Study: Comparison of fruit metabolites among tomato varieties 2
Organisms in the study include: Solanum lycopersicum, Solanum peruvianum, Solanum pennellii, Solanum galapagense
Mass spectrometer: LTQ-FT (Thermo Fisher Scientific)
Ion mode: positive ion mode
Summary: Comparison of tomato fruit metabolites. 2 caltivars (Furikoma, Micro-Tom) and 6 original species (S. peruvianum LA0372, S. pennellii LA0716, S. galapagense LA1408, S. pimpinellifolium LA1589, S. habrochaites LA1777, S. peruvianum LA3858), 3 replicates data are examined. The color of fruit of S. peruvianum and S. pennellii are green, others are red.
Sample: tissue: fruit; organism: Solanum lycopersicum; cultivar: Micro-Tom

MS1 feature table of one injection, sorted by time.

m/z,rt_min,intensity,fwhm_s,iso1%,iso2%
610.294,12.30,1.2e4,112,-,-
469.353,12.38,2.1e4,6,-,-
540.946,12.38,2.0e4,16,-,-
195.088,12.41,1.3e4,30,-,-
810.933,12.41,7.9e3,14,114,-
381.035,12.44,1.6e4,32,-,-
171.076,12.44,1.1e4,7,-,-
892.373,12.46,1.3e4,10,-,-
309.998,12.46,1.3e4,26,-,-
810.397,12.49,3.9e4,31,-,-
269.088,12.49,1.9e4,6,-,-
142.097,12.54,1.4e4,16,-,-
143.118,12.54,9.5e3,23,-,-
810.343,12.57,4.4e3,23,-,-
253.128,12.60,4.9e4,8,-,-
252.217,12.60,9.8e3,21,-,-
249.206,12.62,2.9e4,19,21,-
383.144,12.62,2.3e4,10,-,-
207.159,12.62,1.4e4,60,-,-
325.113,12.62,6.7e3,20,-,-
541.281,12.65,1.5e4,35,-,-
379.038,12.68,4.4e4,25,-,-
236.184,12.68,3.0e4,10,-,-
378.039,12.68,2.1e4,16,-,-
834.911,12.71,6.2e3,12,-,-
818.411,12.74,1.7e4,83,-,-
324.207,12.74,1.6e4,28,-,-
308.001,12.74,1.1e4,33,-,-
287.222,12.74,4.7e3,12,-,-
294.118,12.76,3.7e4,7,-,-
265.049,12.76,8.2e3,7,-,-
294.118,12.82,6.2e4,7,-,-
322.149,12.82,3.4e4,13,-,-
197.096,12.82,7.3e3,44,-,-
378.040,12.85,2.0e4,7,-,-
268.061,12.85,8.4e3,7,-,-
277.085,12.85,7.3e3,19,-,-
551.352,12.85,7.3e3,12,-,-
198.185,12.90,1.4e4,43,-,-
538.119,12.90,1.3e4,8,-,-
299.074,12.90,1.2e4,18,-,-
609.298,12.93,1.1e4,107,-,-
609.240,12.93,4.3e3,10,-,-
322.150,12.96,5.2e4,10,-,-
885.366,12.96,4.6e4,10,41,-
570.203,12.96,3.7e4,7,-,-
575.158,12.96,3.4e4,12,-,-
315.048,12.96,3.3e4,17,-,-
408.187,12.96,2.0e4,13,-,-
591.133,12.96,2.0e4,8,-,-
1139.650,12.96,1.0e4,35,-,-
1123.677,12.96,8.3e3,35,-,-
1118.721,12.99,2.0e4,62,56,-
143.118,12.99,8.4e3,19,-,-
342.141,13.02,2.9e4,9,-,-
1103.701,13.02,1.2e4,109,-,-
819.415,13.02,8.4e3,19,-,-
249.206,13.04,3.3e4,67,-,-
298.150,13.04,1.8e4,5,-,-
810.934,13.04,9.4e3,34,-,-
540.938,13.07,4.7e3,17,-,-
439.144,13.10,3.4e4,7,-,-
285.083,13.10,2.7e4,9,-,-
198.185,13.10,1.4e4,10,-,-
377.033,13.10,4.1e3,15,-,-
266.233,13.13,2.5e4,53,-,-
391.284,13.13,1.3e4,98,-,-
268.061,13.13,8.3e3,14,-,-
310.059,13.13,6.5e3,20,-,-
551.352,13.18,1.1e4,22,48,-
379.038,13.21,4.8e4,24,-,-
810.376,13.21,1.2e4,60,-,-
252.217,13.21,9.5e3,27,-,-
236.184,13.24,3.4e4,34,-,-
266.232,13.24,2.3e4,7,-,-
142.097,13.24,2.1e4,49,-,-
281.123,13.24,8.6e3,10,-,-
236.114,13.24,6.9e3,23,-,-
250.209,13.24,5.4e3,40,-,-
426.161,13.27,5.5e4,9,-,-
298.115,13.27,2.4e4,8,-,-
294.264,13.27,2.4e4,39,-,-
469.354,13.27,2.3e4,83,-,-
541.280,13.27,1.0e4,15,-,-
379.043,13.27,4.0e3,25,-,-
810.397,13.30,3.3e4,22,-,-
324.207,13.30,1.3e4,43,-,-
585.229,13.33,2.1e4,8,-,-
812.418,13.33,1.2e4,7,-,-
177.102,13.35,3.8e4,5,-,-
218.129,13.35,3.6e4,6,-,-
239.212,13.35,8.6e3,48,-,-
325.113,13.35,8.4e3,30,-,-
1102.666,13.35,5.0e3,25,-,-
818.913,13.38,1.6e4,114,-,-
370.153,13.38,8.9e3,8,-,-
199.029,13.41,7.3e3,15,-,-
542.201,13.43,1.2e4,6,-,-
1101.661,13.43,7.2e3,90,-,-
379.038,13.46,5.3e4,33,-,-
540.603,13.46,5.7e3,15,-,-
810.432,13.49,1.3e4,111,-,-
337.149,13.49,1.3e4,10,-,-
382.029,13.49,1.2e4,34,-,-
800.238,13.52,8.1e3,12,-,-
625.274,13.52,6.5e3,11,-,-
810.398,13.54,3.1e4,14,-,-
378.046,13.54,6.7e3,42,-,-
383.144,13.57,5.1e4,7,-,-
298.114,13.57,2.0e4,10,-,-
470.357,13.57,8.0e3,27,-,-
810.448,13.60,5.9e3,47,-,-
236.184,13.63,3.6e4,27,-,-
493.155,13.63,2.6e4,7,-,-
631.187,13.63,1.8e4,10,-,-
541.280,13.63,1.2e4,20,-,-
143.118,13.63,1.1e4,15,-,-
309.998,13.66,1.1e4,57,-,-
224.186,13.66,1.1e4,52,-,-
380.148,13.69,3.4e4,7,-,-
402.233,13.69,1.4e4,7,-,-
380.041,13.69,4.8e3,10,-,-
325.149,13.71,4.7e4,8,-,-
142.098,13.71,2.7e4,15,-,-
195.088,13.71,1.4e4,73,-,-
259.129,13.71,8.3e3,12,-,-
342.176,13.71,7.9e3,12,-,-
325.113,13.71,6.5e3,24,-,-
517.155,13.74,2.1e4,10,-,-
305.087,13.74,1.1e4,7,-,-
199.029,13.77,6.3e3,16,-,-
1118.686,13.77,4.6e3,11,-,-
388.181,13.80,1.7e4,7,-,-
381.035,13.80,1.6e4,41,-,-
409.111,13.80,1.4e4,8,-,-
394.128,13.80,1.3e4,8,-,-
416.213,13.80,1.2e4,7,-,-
206.084,13.80,1.2e4,7,-,-
819.414,13.80,8.3e3,46,-,-
610.273,13.85,2.6e4,106,-,-
607.264,13.85,5.9e3,18,-,-
380.042,13.85,5.1e3,15,-,-
249.206,13.88,3.1e4,36,-,-
142.097,13.88,2.5e4,13,-,-
469.353,13.90,2.2e4,19,-,-
541.281,13.90,1.3e4,11,-,-
551.351,13.90,1.1e4,23,-,-
540.600,13.90,8.1e3,18,-,-
609.241,13.90,5.2e3,11,-,-
173.128,13.93,7.2e3,18,-,-
377.046,13.93,6.5e3,23,-,-
540.612,13.96,3.7e4,103,-,-
207.159,13.99,1.4e4,46,-,-
378.045,13.99,7.3e3,16,-,-
266.230,13.99,4.3e3,19,-,-
376.045,14.01,6.9e3,8,-,-
811.380,14.01,5.0e3,24,-,-
553.261,14.01,4.8e3,13,-,-
236.184,14.04,3.8e4,49,-,-
266.232,14.04,2.7e4,56,-,-
376.042,14.04,2.2e4,29,-,-
379.039,14.07,4.3e4,6,-,-
198.185,14.07,1.5e4,21,-,-
252.217,14.07,1.2e4,51,-,-
309.998,14.09,1.3e4,23,-,-
425.155,14.12,1.4e4,8,-,-
382.170,14.15,6.6e4,7,-,-
142.097,14.15,3.1e4,20,-,-
810.877,14.15,1.3e4,71,-,-
143.118,14.18,9.9e3,30,-,-
818.410,14.21,2.8e4,55,-,-
381.035,14.21,2.1e4,49,-,-
1495.760,14.23,2.7e4,10,-,-
810.373,14.23,2.2e4,23,-,-
208.110,14.23,2.0e4,12,-,-
376.027,14.23,1.4e4,17,-,-
331.165,14.26,6.2e4,7,-,-
610.209,14.26,1.3e4,21,-,-
372.237,14.29,2.9e4,10,-,-
142.097,14.37,2.8e4,17,-,-
207.114,14.37,2.3e4,8,-,-
302.105,14.42,3.3e4,6,-,-
309.997,14.42,1.2e4,11,-,-
382.029,14.42,9.0e3,11,-,-
312.130,14.45,5.4e4,6,-,-
207.159,14.48,1.1e4,34,-,-
810.446,14.48,6.3e3,16,-,-
1139.649,14.50,9.6e3,35,-,-
324.207,14.53,1.5e4,65,-,-
239.212,14.53,8.7e3,44,-,-
1102.661,14.53,6.3e3,11,-,-
586.122,14.55,1.9e4,5,-,-
252.217,14.55,1.2e4,77,-,-
469.353,14.58,1.9e4,11,-,-
309.144,14.58,1.6e4,7,-,-
391.284,14.58,1.1e4,28,-,-
142.098,14.61,3.0e4,15,-,-
198.185,14.61,1.5e4,66,-,-
812.418,14.61,9.8e3,29,-,-
249.206,14.64,3.1e4,8,-,-
